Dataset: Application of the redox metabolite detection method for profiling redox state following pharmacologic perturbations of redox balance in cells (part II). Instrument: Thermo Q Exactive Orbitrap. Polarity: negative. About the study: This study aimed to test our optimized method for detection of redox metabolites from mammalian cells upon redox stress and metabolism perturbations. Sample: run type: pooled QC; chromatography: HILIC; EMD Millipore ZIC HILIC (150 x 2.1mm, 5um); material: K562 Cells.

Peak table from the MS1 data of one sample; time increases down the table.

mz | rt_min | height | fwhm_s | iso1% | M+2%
220.972 | 12.90 | 6.2e4 | 7 | - | -
460.901 | 12.94 | 4.3e5 | 48 | - | -
114.056 | 12.94 | 2.1e5 | 109 | - | -
337.042 | 12.94 | 1.9e5 | 11 | 6 | -
198.006 | 12.94 | 1.7e5 | 9 | - | -
306.986 | 12.94 | 1.0e5 | 7 | - | -
112.988 | 12.94 | 8.4e4 | 9 | - | -
239.060 | 12.94 | 8.0e4 | 79 | - | -
168.013 | 12.94 | 7.4e4 | 76 | - | -
251.962 | 12.94 | 6.2e4 | 7 | - | -
503.961 | 12.94 | 6.2e4 | 7 | - | -
116.983 | 12.98 | 4.7e5 | 11 | - | -
117.019 | 12.98 | 2.2e5 | 48 | - | -
101.024 | 12.98 | 1.8e5 | 302 | - | -
101.061 | 12.98 | 1.6e5 | 153 | - | -
286.920 | 12.98 | 1.5e5 | 26 | - | -
130.051 | 12.98 | 8.2e4 | 223 | - | -
249.150 | 12.98 | 7.1e4 | 5 | - | -
314.906 | 12.98 | 7.1e4 | 7 | - | -
336.888 | 12.98 | 5.9e4 | 7 | - | -
622.994 | 13.00 | 1.4e5 | 14 | 24 | -
402.996 | 13.00 | 1.4e5 | 16 | - | -
271.473 | 13.01 | 1.9e5 | 25 | - | -
87.045 | 13.01 | 1.5e5 | 245 | - | -
76.970 | 13.01 | 1.4e5 | 236 | - | -
130.087 | 13.01 | 1.3e5 | 140 | - | -
698.990 | 13.01 | 1.2e5 | 14 | - | -
212.003 | 13.01 | 1.1e5 | 28 | - | -
157.087 | 13.01 | 8.6e4 | 348 | - | -
289.010 | 13.01 | 6.8e4 | 11 | - | -
364.991 | 13.01 | 6.4e4 | 5 | - | -
362.052 | 13.01 | 6.2e4 | 11 | - | -
641.935 | 13.01 | 6.2e4 | 10 | 33 | -
601.011 | 13.05 | 4.2e5 | 13 | 19 | 6
172.025 | 13.05 | 2.6e5 | 17 | - | -
154.015 | 13.05 | 1.7e5 | 124 | - | -
193.024 | 13.05 | 1.2e5 | 28 | - | -
184.986 | 13.05 | 9.4e4 | 28 | - | -
95.980 | 13.05 | 8.5e4 | 129 | - | -
569.480 | 13.05 | 5.9e4 | 9 | - | -
543.951 | 13.09 | 5.5e5 | 22 | 24 | 16
209.031 | 13.09 | 2.5e5 | 63 | - | -
125.024 | 13.09 | 1.9e5 | 28 | - | -
559.932 | 13.09 | 1.5e5 | 23 | 14 | -
113.025 | 13.09 | 1.2e5 | 28 | - | -
581.914 | 13.09 | 7.3e4 | 23 | - | -
641.944 | 13.09 | 6.3e4 | 21 | - | -
118.005 | 13.09 | 6.3e4 | 148 | - | -
616.977 | 13.09 | 6.1e4 | 13 | - | -
442.018 | 13.12 | 2.0e5 | 24 | 12 | -
84.009 | 13.12 | 1.5e5 | 356 | - | -
386.034 | 13.12 | 9.6e4 | 13 | 13 | -
361.042 | 13.16 | 4.4e5 | 13 | 11 | 5
78.959 | 13.16 | 2.8e5 | 24 | - | -
112.988 | 13.16 | 9.3e4 | 39 | - | -
161.009 | 13.16 | 7.5e4 | 341 | - | -
288.918 | 13.16 | 7.5e4 | 20 | - | -
453.067 | 13.19 | 5.8e5 | 13 | 13 | 4
226.030 | 13.19 | 3.0e5 | 13 | 15 | -
240.054 | 13.19 | 1.4e5 | 11 | - | -
349.042 | 13.19 | 1.2e5 | 17 | - | -
475.049 | 13.19 | 9.9e4 | 12 | 7 | -
295.886 | 13.19 | 9.8e4 | 31 | - | -
565.935 | 13.19 | 8.4e4 | 14 | - | -
149.028 | 13.19 | 7.2e4 | 13 | - | -
543.969 | 13.19 | 6.8e4 | 24 | - | -
128.035 | 13.23 | 8.7e5 | 20 | - | -
356.027 | 13.23 | 8.2e4 | 15 | - | -
312.037 | 13.23 | 6.7e4 | 17 | - | -
121.030 | 13.27 | 9.4e5 | 50 | - | -
122.968 | 13.27 | 1.5e5 | 63 | - | -
194.947 | 13.27 | 9.6e4 | 61 | - | -
367.053 | 13.27 | 6.3e4 | 26 | - | -
260.893 | 13.27 | 6.1e4 | 24 | - | -
143.108 | 13.30 | 5.0e5 | 33 | - | -
100.986 | 13.30 | 2.5e5 | 63 | - | -
156.943 | 13.30 | 1.6e5 | 59 | - | -
158.944 | 13.30 | 1.4e5 | 31 | - | -
224.916 | 13.30 | 1.3e5 | 27 | - | -
152.927 | 13.30 | 8.9e4 | 35 | - | -
323.147 | 13.30 | 6.9e4 | 18 | - | -
189.004 | 13.34 | 6.5e5 | 13 | 6 | -
222.915 | 13.34 | 9.8e4 | 25 | - | -
192.920 | 13.34 | 9.6e4 | 31 | - | -
220.900 | 13.34 | 6.9e4 | 29 | - | -
118.952 | 13.38 | 1.2e5 | 63 | - | -
297.883 | 13.38 | 6.7e4 | 47 | - | -
228.932 | 13.40 | 5.8e4 | 30 | - | -
153.067 | 13.41 | 1.9e5 | 26 | - | -
140.978 | 13.41 | 6.1e4 | 33 | - | -
198.004 | 13.45 | 4.6e5 | 55 | - | -
198.918 | 13.49 | 5.7e4 | 55 | - | -
128.035 | 13.52 | 7.4e5 | 9 | - | -
327.032 | 13.52 | 6.8e4 | 23 | - | -
265.057 | 13.54 | 2.8e5 | 21 | 6 | -
385.017 | 13.54 | 7.9e4 | 19 | - | -
313.186 | 13.56 | 1.9e5 | 17 | 16 | -
185.091 | 13.56 | 1.2e5 | 20 | - | -
187.966 | 13.56 | 1.2e5 | 17 | - | -
219.067 | 13.56 | 1.0e5 | 22 | - | -
